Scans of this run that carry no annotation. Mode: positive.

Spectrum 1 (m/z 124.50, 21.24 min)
mz <- c(55.054, 58.064, 59.049, 59.072, 65.038, 70.064, 72.079, 73.065, 77.037, 91.054, 93.057, 100.077, 103.947, 108.077, 109.009, 114.089, 118.085, 119.086, 120.082, 121.027, 121.090, 122.096)
intensity <- c(9.3, 41.9, 96.4, 24.1, 35.8, 8.8, 12.7, 9.6, 31.9, 8.8, 10.5, 12.0, 8.2, 10.0, 9.7, 9.5, 100.0, 15.9, 7.9, 28.4, 12.8, 21.8)

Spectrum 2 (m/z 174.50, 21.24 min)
mz <- c(57.071, 73.067, 81.069, 102.093, 105.070, 107.063, 107.083, 112.897, 118.089, 129.064, 135.046, 149.024, 150.022, 152.144, 158.092, 158.155, 159.156, 161.085, 162.111, 169.128, 170.099, 172.094)
intensity <- c(8.2, 5.6, 7.1, 11.2, 7.6, 5.4, 6.3, 9.6, 8.8, 5.7, 9.1, 34.1, 5.6, 7.3, 9.8, 100.0, 16.3, 12.1, 5.5, 6.2, 8.5, 12.5)

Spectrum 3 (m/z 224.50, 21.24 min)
mz <- c(77.038, 81.068, 105.070, 112.898, 129.065, 133.098, 140.998, 145.098, 149.023, 150.026, 158.025, 159.063, 177.057, 189.130, 193.151, 203.142, 205.158, 207.163, 214.087, 217.108, 219.176, 220.183)
intensity <- c(13.8, 12.4, 13.1, 18.7, 13.8, 16.6, 18.6, 17.7, 100.0, 16.9, 16.0, 23.3, 13.5, 14.1, 13.2, 15.5, 87.7, 15.1, 12.6, 27.3, 25.6, 35.1)

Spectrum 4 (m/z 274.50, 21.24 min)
mz <- c(57.070, 112.895, 121.029, 149.024, 150.028, 151.032, 173.135, 201.049, 205.085, 239.154, 250.185, 256.300, 257.309, 258.112, 263.233, 270.198, 270.281, 271.283)
intensity <- c(2.6, 1.2, 3.4, 100.0, 8.9, 1.6, 1.0, 2.2, 6.3, 1.3, 1.1, 5.5, 1.8, 1.2, 1.0, 1.2, 3.3, 1.2)

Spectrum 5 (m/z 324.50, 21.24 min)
mz <- c(93.071, 95.085, 112.896, 119.085, 121.100, 131.084, 133.101, 135.115, 147.081, 253.219, 269.231, 277.214, 285.238, 287.235, 301.140, 303.229, 304.297, 309.240, 311.244, 317.110, 319.261, 320.267)
intensity <- c(17.1, 11.3, 20.1, 11.8, 12.7, 10.7, 13.9, 12.6, 16.5, 11.0, 12.9, 13.3, 14.1, 18.7, 16.0, 12.5, 19.6, 13.6, 33.6, 17.4, 100.0, 27.9)

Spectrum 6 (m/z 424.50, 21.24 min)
mz <- c(85.028, 89.059, 112.895, 129.018, 133.084, 139.001, 157.011, 185.081, 239.149, 273.070, 273.096, 405.162, 406.170, 407.334, 408.325, 413.227, 413.305, 414.238, 415.295, 421.273, 421.350, 422.348)
intensity <- c(23.3, 18.5, 24.7, 34.5, 37.4, 17.3, 17.6, 40.4, 100.0, 27.0, 18.0, 73.5, 18.2, 18.3, 19.7, 51.7, 40.9, 24.8, 50.3, 27.9, 46.0, 18.6)

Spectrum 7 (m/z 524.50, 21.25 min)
mz <- c(133.087, 149.060, 184.074, 281.054, 327.203, 328.203, 349.313, 419.350, 475.413, 503.109, 503.335, 504.335, 505.337, 506.355, 508.363, 508.581, 509.403, 510.395, 519.131, 520.326, 522.371, 522.595)
intensity <- c(26.5, 15.5, 68.4, 56.0, 81.4, 15.5, 13.2, 29.8, 42.4, 19.0, 100.0, 30.5, 21.7, 20.6, 15.4, 13.8, 24.6, 24.2, 23.2, 15.9, 17.7, 17.1)

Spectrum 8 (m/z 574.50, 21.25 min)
mz <- c(89.058, 104.104, 133.084, 177.111, 184.072, 371.225, 372.237, 373.236, 503.257, 550.624, 551.627, 552.396, 553.405, 559.471, 561.350, 562.322, 563.319, 569.325, 569.433, 570.456, 571.456, 572.457)
intensity <- c(6.5, 5.8, 14.7, 8.4, 35.5, 39.5, 7.5, 7.0, 7.6, 42.8, 23.6, 46.6, 30.8, 6.7, 9.6, 30.7, 15.6, 7.3, 36.5, 100.0, 45.4, 11.8)

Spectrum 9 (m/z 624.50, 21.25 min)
mz <- c(184.073, 221.083, 355.070, 415.254, 588.436, 600.498, 606.445, 607.445, 608.449, 609.452, 610.179, 610.455, 611.182, 611.359, 612.180, 613.182, 614.481, 615.484, 616.480, 619.375, 619.468, 620.485)
intensity <- c(27.3, 9.2, 27.8, 19.2, 9.5, 9.3, 100.0, 37.5, 11.6, 17.4, 48.8, 8.7, 20.7, 21.4, 16.3, 11.3, 74.1, 27.8, 9.0, 9.0, 20.4, 8.5)

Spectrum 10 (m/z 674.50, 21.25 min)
mz <- c(184.073, 429.089, 459.278, 647.351, 648.363, 653.441, 654.436, 655.364, 657.384, 657.436, 658.505, 659.390, 659.505, 660.519, 661.411, 662.416, 663.434, 664.424, 665.418, 667.418, 669.354, 671.431)
intensity <- c(29.6, 23.9, 28.6, 33.1, 11.7, 37.1, 24.2, 12.7, 12.8, 22.7, 100.0, 18.1, 47.3, 12.2, 20.9, 12.5, 62.3, 37.5, 28.4, 29.1, 11.9, 16.0)

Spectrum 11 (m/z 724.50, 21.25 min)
mz <- c(184.073, 185.076, 389.185, 405.159, 682.462, 701.413, 701.555, 702.538, 703.574, 704.402, 704.577, 705.576, 706.535, 707.534, 710.418, 715.570, 716.569, 717.588, 718.580, 719.570, 720.563, 721.576)
intensity <- c(100.0, 12.6, 3.8, 3.8, 3.4, 3.7, 5.1, 11.9, 53.6, 3.1, 29.9, 9.1, 4.9, 3.2, 3.1, 3.9, 3.5, 6.3, 7.5, 17.2, 9.6, 4.7)

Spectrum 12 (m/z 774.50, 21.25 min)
mz <- c(184.072, 185.075, 739.458, 751.574, 752.566, 754.537, 755.534, 756.552, 757.554, 758.567, 759.568, 760.584, 761.587, 762.590, 764.529, 766.553, 767.543, 768.565, 769.566, 770.573, 771.577, 772.578)
intensity <- c(54.3, 7.0, 6.0, 6.0, 4.1, 7.0, 4.5, 38.5, 21.0, 25.1, 13.5, 100.0, 50.7, 18.7, 5.7, 4.7, 17.9, 19.8, 15.2, 9.3, 6.1, 12.5)

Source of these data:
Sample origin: Homo sapiens
Instrument: TripleTOF 5600+
Clinical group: NASH without carcinoma
Material: serum
Method: SWATH positive mode
Dataset: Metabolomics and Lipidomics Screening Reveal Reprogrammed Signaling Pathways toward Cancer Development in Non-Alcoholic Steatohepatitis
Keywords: NASH, HCC, Cancer, Metabolomics
Accession: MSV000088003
